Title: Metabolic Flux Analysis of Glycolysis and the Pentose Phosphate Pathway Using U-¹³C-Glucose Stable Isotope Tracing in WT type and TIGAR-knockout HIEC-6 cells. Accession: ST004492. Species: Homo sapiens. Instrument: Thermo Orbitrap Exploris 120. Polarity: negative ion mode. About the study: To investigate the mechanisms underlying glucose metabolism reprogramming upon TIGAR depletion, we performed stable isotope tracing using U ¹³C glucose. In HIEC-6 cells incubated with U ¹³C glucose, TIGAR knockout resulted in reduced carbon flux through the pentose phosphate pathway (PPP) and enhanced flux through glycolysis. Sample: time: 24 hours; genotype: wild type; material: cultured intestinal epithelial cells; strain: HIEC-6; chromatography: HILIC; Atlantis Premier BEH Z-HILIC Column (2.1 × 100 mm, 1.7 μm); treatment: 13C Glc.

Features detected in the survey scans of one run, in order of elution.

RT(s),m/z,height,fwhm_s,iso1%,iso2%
282,99.9258,5.1e5,9,-,-
282,304.9790,2.7e5,3,-,-
282,633.0351,2.0e5,4,19,-
282,201.0255,8.6e5,9,-,-
282,481.9828,4.5e5,4,-,-
282,198.0883,4.3e5,1,-,-
283,656.9966,2.4e5,3,-,-
283,574.9935,2.1e5,4,19,-
283,118.9269,4.9e5,2,-,-
283,480.9850,2.7e5,3,-,-
283,196.9027,2.7e5,4,-,-
283,217.0298,2.5e5,2,-,-
283,278.9813,1.3e6,2,4,-
283,160.9358,1.3e6,1,-,-
283,215.0328,7.3e5,2,-,-
283,266.9090,2.3e5,4,-,-
284,159.9392,7.3e5,5,-,-
284,170.0572,6.4e5,5,-,-
284,161.0455,5.9e5,2,9,-
284,239.0773,5.5e5,2,11,-
284,162.0682,3.2e5,1,-,-
284,165.0404,3.2e5,3,-,-
284,87.0087,2.2e5,3,-,-
284,462.1083,4.2e5,5,-,-
284,484.0896,3.9e5,2,-,-
284,286.1240,3.1e5,2,-,-
284,98.9491,3.0e5,9,-,-
284,302.0799,2.1e5,5,-,-
284,343.1234,1.5e6,2,15,-
284,220.0702,2.8e5,4,-,-
284,276.0546,2.6e5,1,-,-
284,497.0437,2.2e5,5,-,-
285,238.0809,8.9e5,4,-,-
285,274.0576,5.8e5,5,-,-
285,776.2782,3.8e5,3,-,-
285,180.0778,2.0e6,1,-,-
285,128.0353,6.4e5,4,-,-
285,320.0840,5.4e5,5,-,-
285,299.1054,4.0e5,4,-,-
285,858.2809,2.6e5,2,-,-
285,317.0238,1.6e6,3,28,-
285,537.1902,1.1e6,3,-,-
285,145.0619,1.1e6,5,-,-
285,155.0826,3.4e5,3,-,-
285,659.1933,3.1e5,2,-,-
285,83.0615,2.1e5,3,-,-
285,716.2569,1.9e5,3,-,-
285,783.1991,1.9e5,4,-,-
285,199.0724,1.5e6,2,11,-
285,694.2752,1.4e6,2,31,-
285,490.1295,7.6e5,3,-,-
285,333.0377,5.8e5,4,-,-
285,168.9894,4.3e5,36,-,-
285,280.0030,3.3e5,4,-,-
285,856.3274,2.9e5,2,36,-
285,705.2629,2.5e5,2,-,-
285,216.3132,2.4e5,4,-,-
285,254.0238,2.3e5,3,-,-
285,260.1162,2.1e5,2,-,-
286,623.2600,9.8e5,2,22,-
286,617.2398,9.6e5,2,31,-
286,383.1685,7.7e5,3,-,-
286,199.0855,5.1e5,3,-,-
286,402.0871,3.7e5,5,-,-
286,862.3481,3.5e5,2,-,-
286,699.2427,2.6e5,2,-,-
286,728.2129,2.2e5,2,74,-
286,511.1067,2.0e5,3,-,-
286,314.0298,1.1e6,4,-,-
286,466.1749,7.8e5,3,-,-
286,657.1978,7.5e5,2,24,-
286,460.1548,7.4e5,3,-,-
286,651.1777,6.6e5,2,31,47
286,334.0353,5.5e5,6,-,-
286,380.1051,5.2e5,4,-,-
286,933.3630,4.9e5,2,50,-
286,242.1147,4.0e5,3,-,-
286,113.0721,2.6e5,3,-,-
286,156.9446,2.4e5,20,-,-
286,214.0486,2.4e5,2,-,-
286,171.0775,2.3e5,2,-,-
286,538.1937,2.2e5,3,-,-
286,478.0770,2.2e5,2,-,-
286,548.1782,2.1e5,3,-,-
286,619.1933,6.8e5,4,-,-
286,701.1964,3.4e5,4,-,-
286,356.0168,2.5e5,4,-,-
286,100.9336,2.0e5,7,-,-
287,134.8946,1.4e6,3,-,-
287,74.0247,3.6e5,1,-,-
287,559.1721,2.3e5,3,-,-
287,641.1749,2.2e5,4,-,-
287,215.8857,2.0e5,4,-,-
287,301.0766,1.7e6,6,-,-
287,569.2520,3.7e5,2,-,-
287,558.2151,3.6e5,2,-,-
287,544.1111,3.4e5,2,-,-
287,353.1492,3.3e5,2,-,-
287,413.1704,2.1e5,2,-,-
287,332.0398,1.1e6,5,-,-
